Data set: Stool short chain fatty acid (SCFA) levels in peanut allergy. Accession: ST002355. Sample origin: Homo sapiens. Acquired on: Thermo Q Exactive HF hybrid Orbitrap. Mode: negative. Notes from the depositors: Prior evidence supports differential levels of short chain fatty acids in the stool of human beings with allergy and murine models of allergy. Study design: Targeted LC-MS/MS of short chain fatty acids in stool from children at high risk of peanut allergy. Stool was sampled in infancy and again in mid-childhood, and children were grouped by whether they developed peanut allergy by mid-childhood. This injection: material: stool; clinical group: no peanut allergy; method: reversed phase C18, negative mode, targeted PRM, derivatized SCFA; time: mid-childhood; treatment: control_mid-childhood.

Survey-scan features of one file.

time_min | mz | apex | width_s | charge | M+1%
8.56 | 237.0156 | 5.7e3 | 7 | - | -
8.56 | 168.9805 | 5.7e3 | 3 | - | -
8.57 | 153.8679 | 9.4e3 | 58 | - | -
8.57 | 316.9871 | 8.1e3 | 26 | - | -
8.57 | 332.9984 | 6.4e3 | 22 | - | -
8.57 | 154.8978 | 5.8e3 | 24 | - | -
8.57 | 339.9092 | 5.7e3 | 2 | - | -
8.57 | 166.9262 | 1.1e4 | 50 | - | -
8.57 | 351.0292 | 6.1e3 | 4 | - | -
8.57 | 251.8225 | 5.8e3 | 3 | - | -
8.57 | 194.0568 | 5.7e3 | 2 | - | -
8.58 | 170.9867 | 8.6e3 | 3 | - | -
8.58 | 177.0399 | 5.4e3 | 3 | - | -
8.58 | 269.0259 | 6.5e3 | 8 | - | -
8.58 | 185.0064 | 5.6e3 | 7 | - | -
8.59 | 226.9007 | 7.6e3 | 20 | - | -
8.59 | 324.8593 | 6.2e3 | 11 | - | -
8.59 | 200.9979 | 1.4e4 | 46 | - | -
8.59 | 329.8391 | 1.4e4 | 61 | - | -
8.59 | 247.0840 | 1.3e4 | 3 | - | -
8.59 | 324.9934 | 1.3e4 | 54 | - | -
8.59 | 293.0898 | 9.1e3 | 3 | - | -
8.59 | 255.0065 | 7.9e3 | 4 | - | -
8.59 | 154.0139 | 6.6e3 | 3 | - | -
8.59 | 363.0094 | 6.5e3 | 6 | - | -
8.59 | 155.8649 | 5.7e3 | 3 | - | -
8.59 | 235.9908 | 1.6e4 | 4 | - | -
8.59 | 272.8994 | 8.0e3 | 58 | - | -
8.59 | 207.9845 | 6.2e3 | 3 | - | -
8.59 | 221.8425 | 5.5e3 | 4 | - | -
8.60 | 200.9193 | 7.0e3 | 26 | - | -
8.60 | 259.8564 | 6.7e3 | 15 | - | -
8.60 | 230.9001 | 6.6e3 | 7 | - | -
8.60 | 310.9967 | 5.8e3 | 3 | - | -
8.60 | 318.8754 | 5.8e3 | 5 | - | -
8.60 | 162.9982 | 5.4e3 | 4 | - | -
8.61 | 174.9974 | 7.1e3 | 7 | - | -
8.61 | 370.8872 | 5.7e3 | 6 | - | -
8.61 | 393.0201 | 5.5e3 | 5 | - | -
8.61 | 184.8951 | 8.3e3 | 54 | - | -
8.61 | 185.0027 | 6.1e3 | 3 | - | -
8.62 | 223.2014 | 1.8e4 | 3 | - | -
8.62 | 174.9971 | 7.6e3 | 4 | - | -
8.62 | 207.8779 | 6.0e3 | 2 | - | -
8.62 | 168.9056 | 5.8e3 | 4 | - | -
8.63 | 235.8617 | 1.6e4 | 3 | - | -
8.63 | 209.9188 | 1.0e4 | 32 | - | -
8.63 | 464.1470 | 1.0e4 | 3 | - | -
8.63 | 348.9936 | 7.0e3 | 9 | - | -
8.63 | 170.9867 | 7.5e3 | 1 | - | -
8.63 | 311.0167 | 7.1e3 | 23 | - | -
8.63 | 378.1482 | 6.9e3 | 2 | - | -
8.63 | 251.0515 | 6.2e3 | 6 | - | -
8.63 | 329.0436 | 6.2e3 | 8 | - | -
8.63 | 342.0081 | 5.6e3 | 5 | - | -
8.63 | 234.7617 | 2.3e4 | 5 | - | -
8.63 | 254.8925 | 1.3e4 | 5 | - | -
8.63 | 487.0035 | 1.1e4 | 2 | - | -
8.63 | 256.8899 | 9.6e3 | 6 | - | -
8.63 | 249.0194 | 6.6e3 | 3 | - | -
8.63 | 294.1102 | 6.1e3 | 2 | - | -
8.64 | 230.7664 | 2.5e4 | 5 | - | -
8.64 | 483.9975 | 2.5e4 | 4 | 1 | 46
8.64 | 346.1374 | 1.7e4 | 3 | - | -
8.64 | 222.8993 | 7.6e3 | 30 | - | -
8.64 | 180.8128 | 6.8e3 | 4 | - | -
8.64 | 239.0926 | 6.0e3 | 3 | - | -
8.64 | 373.1564 | 1.1e4 | 3 | - | -
8.64 | 317.0434 | 7.1e3 | 11 | - | -
8.64 | 445.0654 | 6.7e3 | 2 | - | -
8.64 | 278.9904 | 6.1e3 | 9 | - | -
8.65 | 221.9211 | 1.2e4 | 3 | - | -
8.65 | 236.7590 | 8.1e3 | 5 | - | -
8.65 | 269.0259 | 6.1e3 | 6 | - | -
8.65 | 235.9907 | 1.5e4 | 4 | - | -
8.66 | 380.2379 | 7.0e3 | 12 | - | -
8.66 | 325.0972 | 6.3e3 | 6 | - | -
8.66 | 251.0515 | 5.5e3 | 2 | - | -
8.66 | 346.9979 | 5.6e3 | 9 | - | -
8.67 | 285.1138 | 7.2e3 | 2 | - | -
8.67 | 295.0215 | 5.9e3 | 8 | - | -
8.67 | 433.8722 | 5.7e3 | 4 | - | -
8.67 | 292.0113 | 5.5e3 | 4 | - | -
8.67 | 170.9868 | 8.9e3 | 3 | - | -
8.67 | 354.9842 | 6.8e3 | 16 | - | -
8.67 | 393.0199 | 5.8e3 | 2 | - | -
8.67 | 242.8748 | 5.7e3 | 2 | - | -
8.67 | 241.1326 | 8.9e3 | 3 | - | -
8.67 | 185.0274 | 6.2e3 | 6 | - | -
8.67 | 155.9308 | 5.8e3 | 11 | - | -
8.68 | 342.8255 | 6.7e3 | 16 | - | -
8.68 | 288.9371 | 5.9e3 | 11 | - | -
8.68 | 268.9861 | 2.4e4 | 20 | - | -
8.68 | 187.0067 | 5.7e3 | 3 | - | -
8.69 | 253.0308 | 6.7e3 | 27 | - | -
8.69 | 286.9129 | 6.4e3 | 2 | - | -
8.69 | 226.9276 | 6.3e3 | 1 | - | -
8.69 | 207.8779 | 6.0e3 | 7 | - | -
8.69 | 317.0231 | 8.9e3 | 58 | - | -
8.69 | 292.9094 | 5.5e3 | 7 | - | -
